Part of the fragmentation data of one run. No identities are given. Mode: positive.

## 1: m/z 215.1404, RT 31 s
Peak: 95.0498, Intensity: 83 | Peak: 116.0621, Intensity: 65 | Peak: 116.0734, Intensity: 73 | Peak: 129.1106, Intensity: 88 | Peak: 138.0549, Intensity: 140 | Peak: 138.0969, Intensity: 90
Peak: 150.0611, Intensity: 83 | Peak: 169.1398, Intensity: 128 | Peak: 170.0829, Intensity: 105 | Peak: 191.0379, Intensity: 70 | Peak: 193.0533, Intensity: 123 | Peak: 194.0293, Intensity: 75
Peak: 197.0790, Intensity: 93 | Peak: 215.1424, Intensity: 999

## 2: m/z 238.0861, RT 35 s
Peak: 86.1003, Intensity: 97 | Peak: 112.0490, Intensity: 109 | Peak: 123.0454, Intensity: 86 | Peak: 133.0922, Intensity: 77 | Peak: 136.0471, Intensity: 100 | Peak: 146.0304, Intensity: 120
Peak: 185.0749, Intensity: 72 | Peak: 192.0336, Intensity: 120 | Peak: 192.0775, Intensity: 113 | Peak: 192.0981, Intensity: 102 | Peak: 219.0824, Intensity: 106 | Peak: 220.0688, Intensity: 134
Peak: 220.1013, Intensity: 134 | Peak: 238.0849, Intensity: 999

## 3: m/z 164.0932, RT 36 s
Peak: 117.0727, Intensity: 70 | Peak: 120.0645, Intensity: 44 | Peak: 120.0796, Intensity: 52 | Peak: 120.9594, Intensity: 52 | Peak: 121.0542, Intensity: 109 | Peak: 140.0583, Intensity: 57
Peak: 145.0837, Intensity: 61 | Peak: 149.0659, Intensity: 52 | Peak: 154.9644, Intensity: 54 | Peak: 164.0919, Intensity: 999

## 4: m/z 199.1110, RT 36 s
Peak: 81.0349, Intensity: 62 | Peak: 117.0597, Intensity: 53 | Peak: 121.0754, Intensity: 87 | Peak: 135.0909, Intensity: 68 | Peak: 136.0801, Intensity: 68 | Peak: 136.0967, Intensity: 52
Peak: 138.0916, Intensity: 50 | Peak: 154.0749, Intensity: 53 | Peak: 158.9684, Intensity: 52 | Peak: 163.0751, Intensity: 85 | Peak: 169.0469, Intensity: 60 | Peak: 181.0950, Intensity: 167
Peak: 182.0817, Intensity: 60 | Peak: 199.1074, Intensity: 999

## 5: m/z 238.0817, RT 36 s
Peak: 89.0594, Intensity: 126 | Peak: 101.1089, Intensity: 78 | Peak: 102.0887, Intensity: 143 | Peak: 110.0713, Intensity: 83 | Peak: 123.0801, Intensity: 83 | Peak: 125.0230, Intensity: 81
Peak: 140.0346, Intensity: 83 | Peak: 178.0507, Intensity: 88 | Peak: 191.0085, Intensity: 96 | Peak: 192.0746, Intensity: 83 | Peak: 214.1271, Intensity: 101 | Peak: 220.1010, Intensity: 126
Peak: 221.0981, Intensity: 78 | Peak: 238.0825, Intensity: 999

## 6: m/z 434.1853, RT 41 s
Peak: 87.0560, Intensity: 93 | Peak: 127.0883, Intensity: 164 | Peak: 159.0665, Intensity: 112 | Peak: 176.0709, Intensity: 149 | Peak: 236.1101, Intensity: 121 | Peak: 237.1366, Intensity: 121
Peak: 255.0228, Intensity: 109 | Peak: 277.1232, Intensity: 102 | Peak: 299.0777, Intensity: 105 | Peak: 306.1294, Intensity: 112 | Peak: 390.0350, Intensity: 112 | Peak: 392.1853, Intensity: 186
Peak: 432.1736, Intensity: 192 | Peak: 434.1874, Intensity: 999

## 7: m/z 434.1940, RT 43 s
Peak: 130.0530, Intensity: 113 | Peak: 169.1025, Intensity: 129 | Peak: 175.2193, Intensity: 129 | Peak: 184.0010, Intensity: 110 | Peak: 202.0817, Intensity: 113 | Peak: 227.1619, Intensity: 113
Peak: 240.1699, Intensity: 133 | Peak: 246.0693, Intensity: 116 | Peak: 352.0660, Intensity: 136 | Peak: 392.1788, Intensity: 129 | Peak: 393.1784, Intensity: 110 | Peak: 416.1942, Intensity: 133
Peak: 417.1779, Intensity: 165 | Peak: 434.1880, Intensity: 999

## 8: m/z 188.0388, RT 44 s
Peak: 101.0578, Intensity: 82 | Peak: 110.0257, Intensity: 94 | Peak: 126.0861, Intensity: 100 | Peak: 136.0327, Intensity: 85 | Peak: 140.0209, Intensity: 79 | Peak: 141.0721, Intensity: 126
Peak: 142.0874, Intensity: 185 | Peak: 145.9568, Intensity: 76 | Peak: 157.0413, Intensity: 94 | Peak: 160.0856, Intensity: 82 | Peak: 170.0273, Intensity: 185 | Peak: 170.0769, Intensity: 88
Peak: 181.9503, Intensity: 85 | Peak: 188.0382, Intensity: 999

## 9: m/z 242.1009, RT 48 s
Peak: 98.9798, Intensity: 65 | Peak: 127.0534, Intensity: 45 | Peak: 149.0659, Intensity: 56 | Peak: 153.0671, Intensity: 47 | Peak: 161.1047, Intensity: 58 | Peak: 163.0840, Intensity: 56
Peak: 177.0669, Intensity: 56 | Peak: 183.1110, Intensity: 45 | Peak: 197.0747, Intensity: 63 | Peak: 199.0454, Intensity: 107 | Peak: 215.1382, Intensity: 150 | Peak: 223.0710, Intensity: 56
Peak: 223.1075, Intensity: 49 | Peak: 242.0992, Intensity: 999

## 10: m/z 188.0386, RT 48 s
Peak: 106.9432, Intensity: 60 | Peak: 119.0984, Intensity: 112 | Peak: 119.9723, Intensity: 48 | Peak: 128.9555, Intensity: 72 | Peak: 143.1183, Intensity: 128 | Peak: 152.0138, Intensity: 54
Peak: 163.9409, Intensity: 92 | Peak: 163.9748, Intensity: 50 | Peak: 167.9635, Intensity: 62 | Peak: 170.0239, Intensity: 126 | Peak: 170.0830, Intensity: 98 | Peak: 181.9488, Intensity: 52
Peak: 183.9588, Intensity: 50 | Peak: 188.0375, Intensity: 999

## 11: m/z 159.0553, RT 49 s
Peak: 84.0809, Intensity: 110 | Peak: 100.0756, Intensity: 999 | Peak: 100.9436, Intensity: 74 | Peak: 113.0316, Intensity: 96 | Peak: 113.1167, Intensity: 88 | Peak: 114.9684, Intensity: 96
Peak: 125.0043, Intensity: 91 | Peak: 135.9418, Intensity: 76 | Peak: 136.0395, Intensity: 79 | Peak: 136.9960, Intensity: 88 | Peak: 137.1064, Intensity: 85 | Peak: 140.0729, Intensity: 82
Peak: 146.9633, Intensity: 133 | Peak: 153.9561, Intensity: 181

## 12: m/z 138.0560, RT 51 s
Peak: 95.9745, Intensity: 55 | Peak: 105.0471, Intensity: 57 | Peak: 119.0127, Intensity: 60 | Peak: 120.0419, Intensity: 189 | Peak: 120.0802, Intensity: 46 | Peak: 123.0656, Intensity: 57
Peak: 125.0383, Intensity: 77 | Peak: 138.0564, Intensity: 999

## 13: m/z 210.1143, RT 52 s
Peak: 89.0595, Intensity: 120 | Peak: 101.0598, Intensity: 74 | Peak: 103.0455, Intensity: 62 | Peak: 110.0597, Intensity: 253 | Peak: 122.0318, Intensity: 53 | Peak: 125.0803, Intensity: 42
Peak: 136.0342, Intensity: 34 | Peak: 150.9831, Intensity: 38 | Peak: 151.0732, Intensity: 46 | Peak: 164.0551, Intensity: 49 | Peak: 165.0756, Intensity: 64 | Peak: 186.1118, Intensity: 37
Peak: 188.0550, Intensity: 42 | Peak: 210.1135, Intensity: 999

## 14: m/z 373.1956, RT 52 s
Peak: 135.1199, Intensity: 69 | Peak: 199.1063, Intensity: 72 | Peak: 214.1062, Intensity: 79 | Peak: 229.1280, Intensity: 69 | Peak: 242.0983, Intensity: 106 | Peak: 255.1425, Intensity: 74
Peak: 273.1513, Intensity: 79 | Peak: 274.1860, Intensity: 77 | Peak: 321.0594, Intensity: 89 | Peak: 354.1161, Intensity: 94 | Peak: 355.1486, Intensity: 72 | Peak: 366.1526, Intensity: 99
Peak: 371.1821, Intensity: 166 | Peak: 373.1980, Intensity: 999

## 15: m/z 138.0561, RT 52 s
Peak: 94.0638, Intensity: 41 | Peak: 118.9447, Intensity: 29 | Peak: 138.0562, Intensity: 999

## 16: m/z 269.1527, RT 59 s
Peak: 123.0902, Intensity: 408 | Peak: 144.0632, Intensity: 324 | Peak: 163.0234, Intensity: 366 | Peak: 169.0968, Intensity: 999 | Peak: 169.9868, Intensity: 324 | Peak: 179.1064, Intensity: 450
Peak: 183.9926, Intensity: 338 | Peak: 187.0603, Intensity: 718 | Peak: 194.9584, Intensity: 324 | Peak: 202.9672, Intensity: 352 | Peak: 205.0101, Intensity: 338 | Peak: 206.0347, Intensity: 338
Peak: 208.1080, Intensity: 408 | Peak: 253.1204, Intensity: 563

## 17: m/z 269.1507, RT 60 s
Peak: 135.0957, Intensity: 53 | Peak: 155.1245, Intensity: 49 | Peak: 156.0728, Intensity: 65 | Peak: 163.0914, Intensity: 63 | Peak: 166.9178, Intensity: 51 | Peak: 169.0969, Intensity: 102
Peak: 186.0769, Intensity: 68 | Peak: 191.0436, Intensity: 66 | Peak: 195.1186, Intensity: 53 | Peak: 225.0818, Intensity: 49 | Peak: 225.1239, Intensity: 51 | Peak: 235.0216, Intensity: 49
Peak: 251.1539, Intensity: 59 | Peak: 269.1527, Intensity: 999

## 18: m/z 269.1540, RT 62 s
Peak: 84.0884, Intensity: 94 | Peak: 98.9856, Intensity: 75 | Peak: 110.0723, Intensity: 252 | Peak: 136.0675, Intensity: 107 | Peak: 163.0204, Intensity: 107 | Peak: 168.0691, Intensity: 81
Peak: 169.0817, Intensity: 83 | Peak: 169.1007, Intensity: 140 | Peak: 207.1151, Intensity: 142 | Peak: 222.1003, Intensity: 81 | Peak: 246.0598, Intensity: 129 | Peak: 246.9220, Intensity: 86
Peak: 251.0797, Intensity: 81 | Peak: 269.1505, Intensity: 999

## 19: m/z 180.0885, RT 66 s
Peak: 119.0506, Intensity: 51 | Peak: 123.0676, Intensity: 49 | Peak: 124.0066, Intensity: 112 | Peak: 137.0479, Intensity: 61 | Peak: 138.0740, Intensity: 116 | Peak: 153.0746, Intensity: 56
Peak: 157.9799, Intensity: 147 | Peak: 159.9698, Intensity: 72 | Peak: 165.0628, Intensity: 51 | Peak: 175.9814, Intensity: 93 | Peak: 180.0888, Intensity: 999

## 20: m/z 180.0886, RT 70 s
Peak: 119.0359, Intensity: 73 | Peak: 119.9755, Intensity: 65 | Peak: 129.9794, Intensity: 65 | Peak: 134.9547, Intensity: 46 | Peak: 138.0933, Intensity: 50 | Peak: 159.9706, Intensity: 50
Peak: 164.0605, Intensity: 57 | Peak: 165.0660, Intensity: 113 | Peak: 178.1229, Intensity: 34 | Peak: 180.0880, Intensity: 999

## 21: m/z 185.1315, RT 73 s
Peak: 82.0352, Intensity: 89 | Peak: 97.9713, Intensity: 51 | Peak: 98.9672, Intensity: 115 | Peak: 117.9782, Intensity: 64 | Peak: 125.1095, Intensity: 89 | Peak: 126.0915, Intensity: 811
Peak: 127.0950, Intensity: 109 | Peak: 143.1208, Intensity: 146 | Peak: 144.1224, Intensity: 53 | Peak: 161.0795, Intensity: 89 | Peak: 161.9701, Intensity: 69 | Peak: 166.9631, Intensity: 60
Peak: 181.9543, Intensity: 124 | Peak: 185.1291, Intensity: 999

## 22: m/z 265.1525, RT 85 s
Peak: 86.0959, Intensity: 79 | Peak: 120.0824, Intensity: 100 | Peak: 136.9344, Intensity: 121 | Peak: 156.0843, Intensity: 83 | Peak: 163.0822, Intensity: 76 | Peak: 164.1023, Intensity: 152
Peak: 165.1001, Intensity: 193 | Peak: 183.0503, Intensity: 90 | Peak: 203.0940, Intensity: 76 | Peak: 204.0609, Intensity: 121 | Peak: 231.0520, Intensity: 83 | Peak: 248.1056, Intensity: 90
Peak: 258.1135, Intensity: 103 | Peak: 265.1559, Intensity: 999

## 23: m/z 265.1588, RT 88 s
Peak: 95.0854, Intensity: 311 | Peak: 124.0666, Intensity: 376 | Peak: 131.0049, Intensity: 311 | Peak: 141.0605, Intensity: 350 | Peak: 165.1023, Intensity: 999 | Peak: 166.1073, Intensity: 739
Peak: 173.1270, Intensity: 376 | Peak: 202.0505, Intensity: 376 | Peak: 218.0968, Intensity: 389 | Peak: 220.0577, Intensity: 363 | Peak: 224.1245, Intensity: 402 | Peak: 244.0278, Intensity: 324
Peak: 249.1239, Intensity: 350 | Peak: 257.1414, Intensity: 428

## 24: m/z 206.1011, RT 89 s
Peak: 115.0560, Intensity: 32 | Peak: 118.0642, Intensity: 50 | Peak: 119.0695, Intensity: 26 | Peak: 130.0677, Intensity: 28 | Peak: 132.0822, Intensity: 29 | Peak: 142.0662, Intensity: 20
Peak: 143.0734, Intensity: 80 | Peak: 144.0800, Intensity: 62 | Peak: 146.0608, Intensity: 165 | Peak: 149.1349, Intensity: 19 | Peak: 159.0901, Intensity: 57 | Peak: 170.0670, Intensity: 55
Peak: 188.0716, Intensity: 999 | Peak: 189.0755, Intensity: 151

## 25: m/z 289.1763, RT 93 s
Peak: 113.0259, Intensity: 102 | Peak: 113.0720, Intensity: 99 | Peak: 132.1063, Intensity: 70 | Peak: 136.0854, Intensity: 102 | Peak: 140.0131, Intensity: 76 | Peak: 146.0295, Intensity: 76
Peak: 151.0960, Intensity: 99 | Peak: 220.0497, Intensity: 82 | Peak: 242.0823, Intensity: 79 | Peak: 247.0093, Intensity: 67 | Peak: 253.2053, Intensity: 67 | Peak: 263.0335, Intensity: 70
Peak: 287.1529, Intensity: 85 | Peak: 289.1768, Intensity: 999

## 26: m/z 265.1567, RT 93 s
Peak: 147.0887, Intensity: 50 | Peak: 149.0711, Intensity: 56 | Peak: 154.0953, Intensity: 58 | Peak: 162.0928, Intensity: 50 | Peak: 165.1014, Intensity: 222 | Peak: 179.0945, Intensity: 56
Peak: 183.9150, Intensity: 60 | Peak: 194.9082, Intensity: 58 | Peak: 196.9265, Intensity: 54 | Peak: 198.9786, Intensity: 87 | Peak: 221.1005, Intensity: 64 | Peak: 221.2746, Intensity: 56
Peak: 229.0968, Intensity: 50 | Peak: 265.1584, Intensity: 999

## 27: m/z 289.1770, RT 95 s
Peak: 89.0708, Intensity: 48 | Peak: 156.0756, Intensity: 47 | Peak: 159.0805, Intensity: 52 | Peak: 189.1221, Intensity: 100 | Peak: 200.1021, Intensity: 48 | Peak: 209.1315, Intensity: 47
Peak: 210.0740, Intensity: 48 | Peak: 240.0843, Intensity: 47 | Peak: 242.1516, Intensity: 91 | Peak: 243.0636, Intensity: 55 | Peak: 267.0854, Intensity: 50 | Peak: 273.1700, Intensity: 57
Peak: 287.1629, Intensity: 47 | Peak: 289.1760, Intensity: 999

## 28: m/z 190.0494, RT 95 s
Peak: 81.0703, Intensity: 77 | Peak: 130.0512, Intensity: 99 | Peak: 144.0665, Intensity: 77 | Peak: 144.9849, Intensity: 74 | Peak: 145.9296, Intensity: 52 | Peak: 146.0622, Intensity: 74
Peak: 159.0089, Intensity: 92 | Peak: 167.9828, Intensity: 179 | Peak: 172.0405, Intensity: 151 | Peak: 190.0493, Intensity: 999

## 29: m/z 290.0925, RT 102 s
Peak: 95.0639, Intensity: 294 | Peak: 115.0569, Intensity: 315 | Peak: 133.0533, Intensity: 347 | Peak: 136.0783, Intensity: 347 | Peak: 189.1251, Intensity: 589 | Peak: 195.0488, Intensity: 326
Peak: 206.9336, Intensity: 421 | Peak: 217.9977, Intensity: 294 | Peak: 219.0383, Intensity: 294 | Peak: 231.0851, Intensity: 999 | Peak: 245.0492, Intensity: 336 | Peak: 262.0739, Intensity: 294
Peak: 273.1499, Intensity: 315 | Peak: 288.1769, Intensity: 463

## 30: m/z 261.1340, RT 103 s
Peak: 79.0545, Intensity: 53 | Peak: 99.0644, Intensity: 50 | Peak: 121.0282, Intensity: 55 | Peak: 132.0880, Intensity: 66 | Peak: 133.0585, Intensity: 53 | Peak: 161.0749, Intensity: 77
Peak: 161.0941, Intensity: 57 | Peak: 163.0542, Intensity: 79 | Peak: 166.0916, Intensity: 66 | Peak: 167.0731, Intensity: 59 | Peak: 169.0389, Intensity: 57 | Peak: 230.1330, Intensity: 53
Peak: 243.1247, Intensity: 99 | Peak: 261.1302, Intensity: 999

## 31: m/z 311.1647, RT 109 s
Peak: 111.0523, Intensity: 112 | Peak: 166.0409, Intensity: 100 | Peak: 166.0894, Intensity: 105 | Peak: 210.0724, Intensity: 70 | Peak: 211.0840, Intensity: 105 | Peak: 211.1091, Intensity: 223
Peak: 212.1170, Intensity: 130 | Peak: 221.0890, Intensity: 72 | Peak: 222.0151, Intensity: 84 | Peak: 246.0608, Intensity: 72 | Peak: 253.0613, Intensity: 170 | Peak: 290.0958, Intensity: 91
Peak: 309.1097, Intensity: 107 | Peak: 311.1603, Intensity: 999

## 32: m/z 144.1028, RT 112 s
Peak: 122.0205, Intensity: 53 | Peak: 127.0756, Intensity: 299 | Peak: 144.1022, Intensity: 999

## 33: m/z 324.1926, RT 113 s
Peak: 81.0704, Intensity: 33 | Peak: 86.0963, Intensity: 40 | Peak: 120.0610, Intensity: 36 | Peak: 124.0750, Intensity: 37 | Peak: 126.0947, Intensity: 38 | Peak: 133.0669, Intensity: 30
Peak: 136.0763, Intensity: 264 | Peak: 164.0725, Intensity: 999 | Peak: 165.0754, Intensity: 83 | Peak: 182.0811, Intensity: 938 | Peak: 183.0865, Intensity: 197 | Peak: 208.1124, Intensity: 37
Peak: 219.0822, Intensity: 32 | Peak: 224.1203, Intensity: 35

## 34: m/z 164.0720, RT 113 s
Peak: 75.0295, Intensity: 94 | Peak: 91.0551, Intensity: 190 | Peak: 136.0744, Intensity: 621 | Peak: 139.9853, Intensity: 78 | Peak: 140.0737, Intensity: 112 | Peak: 164.0721, Intensity: 999

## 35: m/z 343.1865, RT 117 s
Peak: 84.0833, Intensity: 77 | Peak: 127.0522, Intensity: 89 | Peak: 181.0979, Intensity: 75 | Peak: 188.0703, Intensity: 80 | Peak: 198.0641, Intensity: 77 | Peak: 204.0629, Intensity: 117
Peak: 225.1269, Intensity: 77 | Peak: 231.0778, Intensity: 73 | Peak: 272.1404, Intensity: 84 | Peak: 275.8017, Intensity: 87 | Peak: 326.1172, Intensity: 127 | Peak: 341.1162, Intensity: 138
Peak: 341.1568, Intensity: 87 | Peak: 343.1866, Intensity: 999

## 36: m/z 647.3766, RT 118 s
Peak: 164.0702, Intensity: 336 | Peak: 165.0808, Intensity: 108 | Peak: 176.0819, Intensity: 108 | Peak: 182.0818, Intensity: 999 | Peak: 183.0797, Intensity: 118 | Peak: 305.1409, Intensity: 118
Peak: 307.1624, Intensity: 382 | Peak: 308.1615, Intensity: 163 | Peak: 324.1889, Intensity: 111 | Peak: 629.2799, Intensity: 157 | Peak: 644.0067, Intensity: 144 | Peak: 644.2369, Intensity: 124
Peak: 645.0065, Intensity: 235 | Peak: 645.2754, Intensity: 209

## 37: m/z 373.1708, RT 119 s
Peak: 81.0388, Intensity: 80 | Peak: 183.0886, Intensity: 64 | Peak: 196.0988, Intensity: 72 | Peak: 211.0778, Intensity: 66 | Peak: 232.0936, Intensity: 64 | Peak: 277.1267, Intensity: 70
Peak: 283.1414, Intensity: 298 | Peak: 298.0781, Intensity: 93 | Peak: 311.1778, Intensity: 112 | Peak: 348.0025, Intensity: 68 | Peak: 355.1040, Intensity: 74 | Peak: 355.1602, Intensity: 152
Peak: 371.1946, Intensity: 282 | Peak: 373.1717, Intensity: 999

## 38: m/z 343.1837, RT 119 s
Peak: 166.0663, Intensity: 94 | Peak: 180.1056, Intensity: 114 | Peak: 181.0935, Intensity: 114 | Peak: 228.1421, Intensity: 111 | Peak: 236.0954, Intensity: 111 | Peak: 264.0926, Intensity: 111
Peak: 320.1043, Intensity: 111 | Peak: 325.1543, Intensity: 100 | Peak: 326.1581, Intensity: 148 | Peak: 341.0735, Intensity: 105 | Peak: 341.1194, Intensity: 100 | Peak: 341.1432, Intensity: 154
Peak: 341.1897, Intensity: 145 | Peak: 343.1867, Intensity: 999

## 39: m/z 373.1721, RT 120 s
Peak: 185.1087, Intensity: 50 | Peak: 199.1828, Intensity: 77 | Peak: 209.1241, Intensity: 53 | Peak: 219.0776, Intensity: 78 | Peak: 243.1353, Intensity: 45 | Peak: 254.1324, Intensity: 46
Peak: 283.1393, Intensity: 149 | Peak: 284.1430, Intensity: 50 | Peak: 311.0829, Intensity: 55 | Peak: 325.1486, Intensity: 50 | Peak: 329.1819, Intensity: 53 | Peak: 353.1698, Intensity: 73
Peak: 371.1966, Intensity: 110 | Peak: 373.1736, Intensity: 999

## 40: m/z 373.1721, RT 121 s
Peak: 199.1853, Intensity: 97 | Peak: 210.1152, Intensity: 58 | Peak: 217.0997, Intensity: 50 | Peak: 218.1022, Intensity: 56 | Peak: 219.1269, Intensity: 48 | Peak: 237.1362, Intensity: 49
Peak: 283.1439, Intensity: 195 | Peak: 288.9501, Intensity: 45 | Peak: 311.1694, Intensity: 55 | Peak: 339.1672, Intensity: 46 | Peak: 355.1564, Intensity: 53 | Peak: 371.1441, Intensity: 53
Peak: 371.1882, Intensity: 311 | Peak: 373.1714, Intensity: 999

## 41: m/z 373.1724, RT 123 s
Peak: 126.0940, Intensity: 79 | Peak: 140.0854, Intensity: 56 | Peak: 158.0606, Intensity: 86 | Peak: 197.0746, Intensity: 67 | Peak: 283.1417, Intensity: 136 | Peak: 285.1471, Intensity: 72
Peak: 287.1133, Intensity: 76 | Peak: 319.6721, Intensity: 60 | Peak: 322.2039, Intensity: 72 | Peak: 332.1574, Intensity: 67 | Peak: 356.1454, Intensity: 72 | Peak: 371.1461, Intensity: 62
Peak: 371.1932, Intensity: 409 | Peak: 373.1724, Intensity: 999

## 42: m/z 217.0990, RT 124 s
Peak: 111.0401, Intensity: 124 | Peak: 123.0776, Intensity: 68 | Peak: 129.0993, Intensity: 90 | Peak: 139.0785, Intensity: 68 | Peak: 144.0811, Intensity: 999 | Peak: 145.0846, Intensity: 133
Peak: 156.0876, Intensity: 88 | Peak: 165.0368, Intensity: 96 | Peak: 178.9955, Intensity: 62 | Peak: 181.1189, Intensity: 85 | Peak: 183.1546, Intensity: 54 | Peak: 193.1352, Intensity: 79
Peak: 194.0612, Intensity: 73 | Peak: 203.0855, Intensity: 93

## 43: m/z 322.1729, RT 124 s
Peak: 124.0733, Intensity: 57 | Peak: 135.0905, Intensity: 34 | Peak: 136.0761, Intensity: 329 | Peak: 137.0770, Intensity: 41 | Peak: 163.0895, Intensity: 92 | Peak: 164.0723, Intensity: 713
Peak: 165.0751, Intensity: 80 | Peak: 166.0777, Intensity: 43 | Peak: 170.1263, Intensity: 31 | Peak: 181.0967, Intensity: 304 | Peak: 182.0818, Intensity: 999 | Peak: 183.0840, Intensity: 86
Peak: 205.1001, Intensity: 47 | Peak: 277.0963, Intensity: 46

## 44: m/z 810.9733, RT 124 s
Peak: 126.0555, Intensity: 106 | Peak: 128.0717, Intensity: 182 | Peak: 138.0548, Intensity: 367 | Peak: 168.0682, Intensity: 140 | Peak: 170.0813, Intensity: 608 | Peak: 188.0930, Intensity: 999
Peak: 204.0848, Intensity: 229 | Peak: 218.0658, Intensity: 131 | Peak: 236.0765, Intensity: 90 | Peak: 403.1268, Intensity: 82 | Peak: 405.1511, Intensity: 136 | Peak: 421.1495, Intensity: 126
Peak: 608.2281, Intensity: 470 | Peak: 609.2386, Intensity: 245

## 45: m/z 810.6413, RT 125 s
Peak: 126.0550, Intensity: 313 | Peak: 128.0749, Intensity: 146 | Peak: 138.0563, Intensity: 465 | Peak: 168.0685, Intensity: 191 | Peak: 170.0818, Intensity: 588 | Peak: 171.0857, Intensity: 158
Peak: 188.0908, Intensity: 999 | Peak: 204.0810, Intensity: 164 | Peak: 218.0685, Intensity: 327 | Peak: 403.1364, Intensity: 187 | Peak: 421.1465, Intensity: 335 | Peak: 423.1581, Intensity: 257
Peak: 608.2294, Intensity: 526 | Peak: 609.2327, Intensity: 173

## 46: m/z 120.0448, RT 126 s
Peak: 92.0503, Intensity: 192 | Peak: 120.0457, Intensity: 999

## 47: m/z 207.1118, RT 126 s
Peak: 86.0611, Intensity: 159 | Peak: 120.0515, Intensity: 89 | Peak: 126.0536, Intensity: 70 | Peak: 129.0420, Intensity: 89 | Peak: 129.1001, Intensity: 70 | Peak: 136.9381, Intensity: 92
Peak: 149.0576, Intensity: 76 | Peak: 159.0093, Intensity: 70 | Peak: 160.0380, Intensity: 76 | Peak: 164.0721, Intensity: 167 | Peak: 164.1030, Intensity: 84 | Peak: 188.0731, Intensity: 122
Peak: 191.1172, Intensity: 73 | Peak: 207.1080, Intensity: 999

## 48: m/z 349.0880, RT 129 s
Peak: 116.0598, Intensity: 49 | Peak: 162.0547, Intensity: 57 | Peak: 170.0915, Intensity: 49 | Peak: 177.0443, Intensity: 55 | Peak: 207.0534, Intensity: 49 | Peak: 217.1015, Intensity: 49
Peak: 222.1025, Intensity: 50 | Peak: 226.1249, Intensity: 46 | Peak: 270.0717, Intensity: 48 | Peak: 293.0730, Intensity: 83 | Peak: 329.1726, Intensity: 48 | Peak: 347.1301, Intensity: 72
Peak: 347.1691, Intensity: 58 | Peak: 349.0854, Intensity: 999

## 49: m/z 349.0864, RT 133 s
Peak: 97.8674, Intensity: 48 | Peak: 121.0885, Intensity: 40 | Peak: 144.0793, Intensity: 43 | Peak: 160.0743, Intensity: 57 | Peak: 172.1009, Intensity: 71 | Peak: 173.1011, Intensity: 42
Peak: 177.0413, Intensity: 59 | Peak: 180.1068, Intensity: 47 | Peak: 182.0651, Intensity: 61 | Peak: 187.0910, Intensity: 53 | Peak: 300.1504, Intensity: 46 | Peak: 347.1242, Intensity: 74
Peak: 347.1725, Intensity: 60 | Peak: 349.0877, Intensity: 999

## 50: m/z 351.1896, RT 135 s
Peak: 156.0842, Intensity: 20 | Peak: 158.1174, Intensity: 95 | Peak: 180.0296, Intensity: 22 | Peak: 180.0995, Intensity: 999 | Peak: 181.1051, Intensity: 71 | Peak: 194.0780, Intensity: 175
Peak: 196.0946, Intensity: 42 | Peak: 198.1115, Intensity: 112 | Peak: 205.1075, Intensity: 20 | Peak: 212.0910, Intensity: 42 | Peak: 256.1014, Intensity: 21 | Peak: 274.0767, Intensity: 20
Peak: 349.1760, Intensity: 75 | Peak: 351.1891, Intensity: 52

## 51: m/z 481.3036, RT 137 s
Peak: 126.0951, Intensity: 14 | Peak: 136.0767, Intensity: 121 | Peak: 158.1183, Intensity: 51 | Peak: 164.0715, Intensity: 493 | Peak: 165.0752, Intensity: 55 | Peak: 166.0783, Intensity: 11
Peak: 182.0821, Intensity: 999 | Peak: 183.0862, Intensity: 68 | Peak: 184.0865, Intensity: 10 | Peak: 307.1655, Intensity: 77 | Peak: 308.1664, Intensity: 19 | Peak: 324.1943, Intensity: 13
Peak: 325.1938, Intensity: 13

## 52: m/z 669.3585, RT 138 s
Peak: 164.0748, Intensity: 21 | Peak: 177.1010, Intensity: 18 | Peak: 182.0826, Intensity: 61 | Peak: 204.0640, Intensity: 161 | Peak: 205.0716, Intensity: 16 | Peak: 286.1587, Intensity: 20
Peak: 329.1476, Intensity: 36 | Peak: 345.9866, Intensity: 15 | Peak: 346.1752, Intensity: 999 | Peak: 347.1788, Intensity: 170 | Peak: 349.1576, Intensity: 23 | Peak: 424.1758, Intensity: 18
Peak: 489.6876, Intensity: 15 | Peak: 669.3653, Intensity: 101

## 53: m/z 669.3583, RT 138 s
Peak: 148.0716, Intensity: 15 | Peak: 164.0715, Intensity: 18 | Peak: 182.0806, Intensity: 34 | Peak: 204.0648, Intensity: 167 | Peak: 205.0697, Intensity: 17 | Peak: 206.0495, Intensity: 12
Peak: 206.0672, Intensity: 26 | Peak: 274.1098, Intensity: 11 | Peak: 346.1754, Intensity: 999 | Peak: 347.1771, Intensity: 149 | Peak: 348.1816, Intensity: 57 | Peak: 352.1456, Intensity: 12
Peak: 659.9156, Intensity: 12 | Peak: 669.3575, Intensity: 84

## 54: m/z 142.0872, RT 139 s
Peak: 97.9699, Intensity: 209 | Peak: 109.9639, Intensity: 66 | Peak: 114.0932, Intensity: 245 | Peak: 115.9788, Intensity: 52 | Peak: 127.0163, Intensity: 68 | Peak: 131.9723, Intensity: 198
Peak: 142.0886, Intensity: 999

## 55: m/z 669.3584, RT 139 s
Peak: 181.0549, Intensity: 15 | Peak: 204.0647, Intensity: 183 | Peak: 205.0657, Intensity: 37 | Peak: 206.0666, Intensity: 29 | Peak: 237.0616, Intensity: 14 | Peak: 302.1919, Intensity: 14
Peak: 324.1905, Intensity: 17 | Peak: 329.1511, Intensity: 21 | Peak: 329.1733, Intensity: 16 | Peak: 346.1746, Intensity: 999 | Peak: 347.1779, Intensity: 179 | Peak: 348.1743, Intensity: 32
Peak: 622.0269, Intensity: 15 | Peak: 669.3581, Intensity: 145

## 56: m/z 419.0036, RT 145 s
Peak: 81.0333, Intensity: 85 | Peak: 85.0303, Intensity: 120 | Peak: 99.0413, Intensity: 72 | Peak: 166.0194, Intensity: 79 | Peak: 198.9910, Intensity: 102 | Peak: 200.9962, Intensity: 188
Peak: 221.0204, Intensity: 193 | Peak: 236.9919, Intensity: 74 | Peak: 238.9856, Intensity: 158 | Peak: 325.9851, Intensity: 84 | Peak: 326.9871, Intensity: 84 | Peak: 327.9910, Intensity: 79
Peak: 417.2217, Intensity: 84 | Peak: 419.0033, Intensity: 999

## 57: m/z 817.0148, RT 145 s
Peak: 163.0161, Intensity: 20 | Peak: 221.0202, Intensity: 113 | Peak: 223.0172, Intensity: 29 | Peak: 238.9872, Intensity: 99 | Peak: 240.9844, Intensity: 36 | Peak: 416.0019, Intensity: 27
Peak: 416.9940, Intensity: 81 | Peak: 417.9932, Intensity: 32 | Peak: 419.0049, Intensity: 999 | Peak: 420.0087, Intensity: 125 | Peak: 421.0005, Intensity: 850 | Peak: 422.0066, Intensity: 110
Peak: 423.0001, Intensity: 180 | Peak: 423.9993, Intensity: 29

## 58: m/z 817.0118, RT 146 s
Peak: 221.0196, Intensity: 58 | Peak: 223.0201, Intensity: 17 | Peak: 238.9855, Intensity: 66 | Peak: 240.9826, Intensity: 62 | Peak: 416.9937, Intensity: 55 | Peak: 417.4999, Intensity: 21
Peak: 417.9919, Intensity: 41 | Peak: 418.4915, Intensity: 37 | Peak: 419.0042, Intensity: 999 | Peak: 420.0082, Intensity: 131 | Peak: 421.0015, Intensity: 839 | Peak: 422.0028, Intensity: 68
Peak: 422.9992, Intensity: 232 | Peak: 424.0027, Intensity: 27

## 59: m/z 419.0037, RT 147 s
Peak: 163.0155, Intensity: 101 | Peak: 165.0144, Intensity: 72 | Peak: 198.9935, Intensity: 51 | Peak: 200.9891, Intensity: 67 | Peak: 221.0213, Intensity: 153 | Peak: 227.9901, Intensity: 61
Peak: 228.9968, Intensity: 50 | Peak: 238.9876, Intensity: 157 | Peak: 240.9800, Intensity: 79 | Peak: 308.9996, Intensity: 47 | Peak: 317.9949, Intensity: 58 | Peak: 326.9840, Intensity: 54
Peak: 327.9881, Intensity: 76 | Peak: 419.0035, Intensity: 999

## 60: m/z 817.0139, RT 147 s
Peak: 221.0195, Intensity: 71 | Peak: 223.0169, Intensity: 26 | Peak: 238.9829, Intensity: 83 | Peak: 240.9837, Intensity: 64 | Peak: 416.9938, Intensity: 78 | Peak: 417.4928, Intensity: 25
Peak: 417.9939, Intensity: 58 | Peak: 419.0042, Intensity: 999 | Peak: 420.0056, Intensity: 135 | Peak: 420.9492, Intensity: 22 | Peak: 421.0014, Intensity: 925 | Peak: 422.0025, Intensity: 104
Peak: 422.9979, Intensity: 221 | Peak: 424.0080, Intensity: 30

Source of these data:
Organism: Homo sapiens
MS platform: maXis impact HD
Preparation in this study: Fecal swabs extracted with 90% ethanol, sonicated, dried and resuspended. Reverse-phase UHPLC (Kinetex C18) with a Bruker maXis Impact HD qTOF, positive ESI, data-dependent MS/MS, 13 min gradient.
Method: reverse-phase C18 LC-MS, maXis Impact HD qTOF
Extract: 90% ethanol-water
Material: stool (fecal swab)
Dataset: American Gut Phase 1 - Metabolomics
MassIVE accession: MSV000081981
